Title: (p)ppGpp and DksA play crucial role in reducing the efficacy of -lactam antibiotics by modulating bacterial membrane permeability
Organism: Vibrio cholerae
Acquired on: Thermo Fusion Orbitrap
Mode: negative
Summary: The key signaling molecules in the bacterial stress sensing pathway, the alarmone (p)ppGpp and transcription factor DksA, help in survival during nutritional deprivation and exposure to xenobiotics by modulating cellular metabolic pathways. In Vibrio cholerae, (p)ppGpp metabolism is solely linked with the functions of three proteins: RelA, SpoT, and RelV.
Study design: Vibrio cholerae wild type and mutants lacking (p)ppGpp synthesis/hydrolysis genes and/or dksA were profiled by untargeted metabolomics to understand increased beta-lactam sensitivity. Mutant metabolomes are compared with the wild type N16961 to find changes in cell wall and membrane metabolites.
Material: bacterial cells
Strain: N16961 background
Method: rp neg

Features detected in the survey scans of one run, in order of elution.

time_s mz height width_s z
412 320.8865 7.1e3 158 -
412 238.9371 6.3e3 172 -
412 203.9367 5.0e3 16 -
412 142.9924 4.1e3 9 -
412 115.0147 4.0e3 12 -
412 299.0162 3.7e3 12 -
412 178.9937 3.5e3 18 -
412 223.8396 3.4e3 12 -
414 91.0141 1.9e4 12 -
414 267.0100 3.8e3 30 -
414 141.0192 3.6e3 12 -
416 82.9717 3.2e4 34 -
416 230.9559 2.3e4 220 -
416 344.1829 1.6e4 14 -
416 154.0144 1.4e4 27 -
416 136.8630 7.4e3 35 -
416 226.9093 5.3e3 34 -
418 91.2348 7.0e3 76 -
418 163.9287 5.4e3 81 -
418 511.8530 4.9e3 174 -
418 392.8685 4.7e3 35 -
418 656.8855 4.5e3 21 -
418 367.9186 3.9e3 14 -
418 174.8285 3.8e3 41 -
418 299.9311 3.3e3 34 -
419 231.9436 1.1e4 191 -
419 114.9896 8.8e3 41 -
419 76.9878 5.4e3 129 -
419 311.9347 3.5e3 19 -
419 385.8738 3.3e3 21 -
419 306.9244 3.1e3 44 -
421 90.9926 1.6e4 12 -
421 90.9956 1.1e4 30 -
421 193.9519 3.3e3 14 -
423 165.0192 1.9e4 18 -
423 280.9385 7.9e3 138 -
423 479.8689 7.1e3 156 -
423 417.8997 5.0e3 21 -
423 485.8871 4.6e3 30 -
423 169.0869 4.5e3 94 -
425 554.8908 5.1e3 122 -
425 147.9700 4.7e3 62 -
425 447.9188 4.2e3 19 -
425 728.2290 4.2e3 39 -
425 592.8367 4.0e3 80 -
425 112.9709 3.0e3 18 -
426 134.0471 3.2e4 16 -
426 112.9996 1.4e4 9 -
426 212.9792 1.2e4 82 -
426 191.9308 3.9e3 27 -
426 361.8722 3.7e3 41 -
426 390.8808 3.3e3 25 -
428 330.2037 2.4e4 9 -
428 152.9968 4.9e3 23 -
428 150.9987 3.4e3 21 -
430 207.0122 2.8e4 11 -
430 168.9893 2.7e4 90 -
430 401.2408 2.1e4 7 -
430 90.9932 1.7e4 16 -
430 159.9818 5.0e3 34 -
430 644.8515 4.5e3 18 -
430 667.8587 3.3e3 19 -
430 385.9391 3.0e3 9 -
432 206.9727 3.1e4 19 -
432 175.9594 1.2e4 154 -
432 617.2234 3.4e3 41 -
432 271.9294 3.1e3 16 -
434 380.1805 1.2e4 7 -
434 173.5506 5.3e3 12 -
434 143.1076 4.8e3 16 -
434 424.9116 4.7e3 43 -
434 162.9398 4.3e3 27 -
435 172.0978 2.5e4 9 -
435 215.0926 5.7e3 12 -
435 234.9119 3.9e3 18 -
435 236.9266 3.4e3 14 -
437 131.0712 3.4e4 12 -
437 279.8667 3.8e3 27 -
437 218.9344 3.7e3 19 -
439 372.2142 2.3e4 5 -
439 167.0349 1.1e4 11 -
439 155.0712 5.9e3 64 -
439 521.8549 5.0e3 71 -
439 367.9185 3.9e3 9 -
439 232.9351 3.2e3 12 -
441 378.1672 1.5e4 11 -
441 113.0606 5.4e3 74 -
441 289.9344 4.3e3 14 -
441 589.8426 4.1e3 16 -
442 91.0143 1.7e4 21 -
442 438.8741 5.0e3 115 -
442 149.0242 4.9e3 135 -
442 234.9837 4.7e3 23 -
442 187.0612 4.5e3 19 -
442 222.9503 4.1e3 27 -
442 449.8560 3.9e3 9 -
444 330.8993 4.9e3 14 -
444 381.8681 4.8e3 27 -
446 174.8289 4.8e3 28 -
446 231.8713 4.7e3 12 -
446 272.9122 4.3e3 32 -
448 186.1135 3.1e4 7 -
448 712.8432 1.4e4 7 -
448 146.9828 6.3e3 37 -
448 236.9993 6.1e3 16 -
448 268.0828 6.1e3 12 -
448 656.8852 4.9e3 18 -
448 135.0450 4.0e3 32 -
448 237.0357 4.0e3 21 -
448 146.0457 3.1e3 16 -
449 91.2350 6.5e3 27 -
449 536.8844 6.4e3 83 -
449 330.9208 5.5e3 18 -
449 666.8414 3.4e3 18 -
451 182.8966 6.8e3 136 -
451 171.1026 6.1e3 338 -
451 507.8758 4.5e3 28 -
451 485.8871 4.2e3 23 -
451 254.9392 4.0e3 14 -
451 191.9311 3.7e3 32 -
451 243.8995 3.5e3 11 -
453 92.0076 1.1e4 165 -
453 247.1189 9.8e3 7 -
453 371.2302 9.1e3 7 -
453 209.0455 5.8e3 9 -
453 119.9074 5.1e3 41 -
453 369.0191 3.7e3 11 -
455 112.9990 1.5e4 59 -
455 179.0349 8.7e3 23 -
455 589.8423 4.8e3 25 -
455 142.9961 3.9e3 18 -
455 342.8967 3.6e3 14 -
455 156.9296 3.3e3 16 -
457 340.2244 1.0e4 7 -
457 640.8396 4.2e3 21 -
458 114.9896 7.9e3 21 -
458 200.9980 6.6e3 58 -
458 199.0976 5.5e3 138 -
458 480.8864 5.5e3 71 -
458 243.9471 5.3e3 66 -
458 127.0012 4.3e3 50 -
460 148.9701 2.0e4 278 -
460 90.9928 1.7e4 74 -
460 245.9844 7.8e3 34 -
460 260.0046 6.9e3 62 -
460 592.8368 4.4e3 41 -
460 145.9416 3.3e3 11 -
460 177.0404 2.8e3 12 -
460 168.9914 2.8e3 9 -
462 260.0600 3.4e4 7 -
462 208.9366 1.3e4 172 -
462 159.0074 8.4e3 62 -
462 417.8997 3.9e3 16 -
462 152.9967 3.5e3 12 -
464 264.9346 7.4e3 188 -
464 200.9979 6.3e3 14 -
464 186.9824 5.5e3 21 -
464 388.8741 4.8e3 128 -
465 154.9741 3.0e4 181 -
465 358.1986 2.4e4 9 -
465 219.0307 1.1e4 9 -
465 204.9567 1.1e4 122 -
465 456.8616 6.3e3 186 -
467 138.0195 2.8e4 11 -
467 160.8425 2.7e4 11 -
467 195.0639 1.8e4 7 -
467 285.0006 8.6e3 76 -
467 199.0435 8.0e3 9 -
467 233.0029 6.5e3 51 -
467 176.9603 4.9e3 170 -
467 185.9111 3.8e3 21 -
469 316.8748 9.8e3 128 -
469 392.1830 9.2e3 7 -
469 264.9917 6.9e3 18 -
469 284.9806 6.8e3 41 -
469 154.9327 6.4e3 90 -
469 187.9343 5.3e3 39 -
469 277.9908 5.2e3 18 -
471 157.0869 1.3e4 21 -
471 191.0137 1.1e4 99 -
471 468.8970 6.3e3 96 -
471 174.8286 5.4e3 27 -
473 342.2399 1.0e4 14 -
473 281.0056 5.7e3 14 -
473 447.9186 5.1e3 35 -
473 221.9030 4.6e3 9 -
473 476.8746 4.3e3 57 -
474 162.9987 1.3e4 133 -
474 344.9115 6.0e3 97 -
474 248.8872 5.6e3 214 -
474 385.9389 3.8e3 16 -
476 127.0763 8.4e3 18 -
476 225.9267 7.0e3 108 -
476 261.0001 5.2e3 23 -
476 192.9589 4.2e3 9 -
478 199.0000 1.7e4 27 -
478 196.9843 1.3e4 39 -
478 257.0055 9.5e3 60 -
478 343.9789 8.5e3 43 -
478 267.0100 7.9e3 44 -
478 169.0081 6.0e3 11 -
478 566.9037 3.8e3 35 -
480 269.1033 2.1e4 7 -
480 228.9941 1.3e4 71 -
480 292.0064 1.0e4 62 -
480 168.0302 8.9e3 12 -
480 547.8567 6.0e3 151 -
480 307.9977 4.9e3 12 -
480 254.9392 4.1e3 16 -
481 242.9898 1.0e4 46 -
481 227.0926 6.6e3 20 -
481 372.9943 5.5e3 34 -
481 485.8872 3.6e3 14 -
483 175.9687 1.7e4 248 -
483 172.8301 1.1e4 110 -
483 313.8807 8.2e3 55 -
483 401.8525 7.2e3 179 -
483 387.1147 6.3e3 142 -
483 310.9964 6.1e3 21 -
485 223.0200 2.1e4 59 -
485 216.9930 1.5e4 12 -
485 221.0043 1.5e4 62 -
485 143.0712 1.4e4 300 -
485 152.9968 1.4e4 18 -
485 173.0030 1.2e4 44 -
485 185.0819 9.2e3 246 -
485 204.9246 6.8e3 138 -
487 211.0000 2.7e4 62 -
487 485.2045 2.1e4 7 -
487 153.0555 1.7e4 5 -
487 197.0455 1.5e4 7 -
487 411.8813 1.3e4 220 -
487 324.0125 8.2e3 43 -
487 142.9924 6.8e3 92 -
487 260.9805 6.4e3 16 -
487 276.9240 5.7e3 120 -
487 103.9763 5.5e3 28 -
487 444.8913 5.4e3 37 -
488 297.1345 3.1e4 9 -
488 164.9272 2.9e4 302 -
488 286.9963 2.3e4 67 -
488 183.0049 1.0e4 11 -
488 205.0294 7.1e3 64 -
488 640.8397 5.5e3 30 -
488 361.9696 5.3e3 16 -
488 290.9712 5.3e3 32 -
488 222.9836 4.8e3 60 -
490 294.9822 2.2e4 7 -
490 317.0069 1.1e4 74 -
490 154.9924 8.6e3 53 -
490 213.0156 7.9e3 64 -
492 531.8837 1.3e4 131 -
492 188.9980 1.2e4 90 -
492 254.9899 1.1e4 67 -
492 343.8938 8.8e3 128 -
492 193.0506 7.4e3 7 -
492 118.9924 6.2e3 78 -
492 214.9534 6.0e3 103 -
492 249.9050 5.3e3 48 -
494 327.9213 2.3e4 128 -
494 349.0132 1.4e4 69 -
494 166.9243 1.2e4 213 -
494 248.9793 8.8e3 9 -
494 291.9864 8.6e3 20 -
494 302.9912 8.6e3 73 -
494 288.9367 8.2e3 75 -
494 193.0094 7.3e3 48 -
494 275.0161 6.8e3 25 -
494 381.8682 6.1e3 32 -
496 350.9285 1.6e4 163 -
496 301.0120 1.3e4 75 -
496 304.9142 1.0e4 99 -
496 508.8765 9.1e3 46 -
496 237.0357 9.1e3 35 -
496 372.9018 6.9e3 76 -
496 408.8871 6.2e3 73 -
497 130.9835 1.8e4 307 -
497 334.9976 1.4e4 75 -
497 462.8788 1.2e4 170 -
497 289.0120 1.1e4 57 -
497 269.0056 9.7e3 89 -
497 248.9993 9.3e3 27 -
497 363.0287 7.7e3 66 -
497 227.9668 7.2e3 71 -
497 452.8500 6.4e3 85 -
497 524.8493 6.0e3 82 -
499 309.9969 3.2e4 20 -
499 159.9792 1.5e4 218 -
499 384.8623 1.2e4 176 -
499 385.8800 1.0e4 96 -
499 168.0302 1.0e4 9 -
499 394.9983 5.9e3 9 -
499 305.0068 4.7e3 18 -
501 293.0068 3.1e4 27 -
501 325.9882 1.0e4 21 -
501 230.9890 9.8e3 25 -
501 282.9779 9.7e3 23 -
503 255.0263 1.9e4 52 -
503 207.0050 1.3e4 82 -
503 422.9913 9.3e3 21 -
503 345.0182 7.9e3 11 -
503 248.8872 6.1e3 20 -
503 293.9820 5.8e3 11 -
504 204.9894 2.4e4 34 -
504 236.9793 1.5e4 27 -
504 170.9874 1.4e4 59 -
504 261.0168 1.4e4 18 -
504 243.1239 9.9e3 7 -
504 218.9343 6.5e3 16 -
504 239.0113 6.3e3 30 -
506 268.9853 3.4e4 32 -
506 171.1026 3.3e4 9 -
506 319.0025 2.5e4 75 -
506 272.9806 1.2e4 37 -
506 262.9954 8.5e3 9 -
506 419.0162 7.1e3 34 -
506 424.9118 6.8e3 62 -
508 170.8708 1.4e4 137 -
508 148.9496 1.4e4 115 -
508 205.0094 1.3e4 66 -
508 331.0225 9.8e3 30 -
508 354.0030 8.9e3 43 -
508 282.9410 8.4e3 69 -
508 408.8870 7.0e3 12 -
508 146.9828 5.5e3 20 -
510 208.9843 2.3e4 27 -
510 399.0099 2.1e4 67 -
510 352.9881 1.3e4 53 -
510 418.9160 1.2e4 73 -
510 595.8595 8.4e3 51 -
510 277.0090 7.5e3 27 -
510 400.9095 6.8e3 94 -
510 465.0015 5.2e3 9 -
512 215.9218 2.0e4 94 -
512 227.0113 1.8e4 50 -
512 186.9988 1.5e4 30 -
512 309.0143 1.1e4 28 -
512 337.0134 1.0e4 25 -
512 393.8940 7.7e3 83 -
512 155.0097 6.6e3 110 -
512 447.9188 6.3e3 28 -
513 274.9962 2.9e4 30 -
513 326.9035 2.4e4 311 -
513 307.0026 2.1e4 37 -
513 236.9957 2.0e4 60 -
513 243.0062 1.5e4 60 -
513 327.9921 1.1e4 23 -
513 219.0051 9.5e3 50 -
513 451.0224 7.0e3 16 -
515 300.9916 2.8e4 30 -
515 442.8941 2.6e4 80 -
515 321.0184 1.8e4 44 -
515 325.9065 1.1e4 101 -
515 453.8676 8.5e3 71 -
515 346.9974 8.1e3 53 -
515 393.9758 6.9e3 21 -
517 190.9937 2.2e4 36 -
517 333.0183 2.0e4 68 -
517 325.0133 1.9e4 20 -
517 174.9987 1.7e4 21 -
517 365.0245 1.6e4 55 -
517 463.8962 1.5e4 130 -
517 381.0194 1.5e4 60 -
517 287.0325 1.4e4 69 -
517 253.0106 1.4e4 73 -
517 271.0175 1.2e4 52 -
517 504.8647 1.0e4 78 -
517 181.9174 8.9e3 172 -
517 317.9515 7.4e3 85 -
517 113.9261 6.9e3 59 -
517 459.0110 6.2e3 11 -
519 446.9061 3.3e4 144 -
519 259.9339 2.9e4 234 -
519 174.0019 2.0e4 123 -
519 232.9148 1.5e4 140 -
519 265.0108 1.4e4 44 -
519 281.0057 9.1e3 32 -
519 357.9945 8.4e3 11 -
519 486.9033 8.1e3 89 -
519 427.0413 7.0e3 28 -
519 198.9316 6.7e3 14 -
520 271.0012 2.5e4 71 -
520 278.9912 2.4e4 9 -
520 319.0387 1.8e4 60 -
520 195.0050 1.3e4 20 -
520 572.8522 1.0e4 60 -
520 301.0482 9.0e3 39 -
520 248.9793 7.8e3 18 -
520 164.9570 6.6e3 16 -
522 339.0089 3.3e4 44 -
522 242.9862 3.2e4 28 -
522 369.0355 3.2e4 48 -
522 294.9987 2.5e4 21 -
522 263.0122 1.8e4 39 -
522 285.0168 1.6e4 53 -
522 243.9563 1.6e4 144 -
522 91.0139 1.6e4 39 -
522 582.8810 1.5e4 126 -
522 90.9936 1.3e4 73 -
522 445.0317 1.2e4 59 -
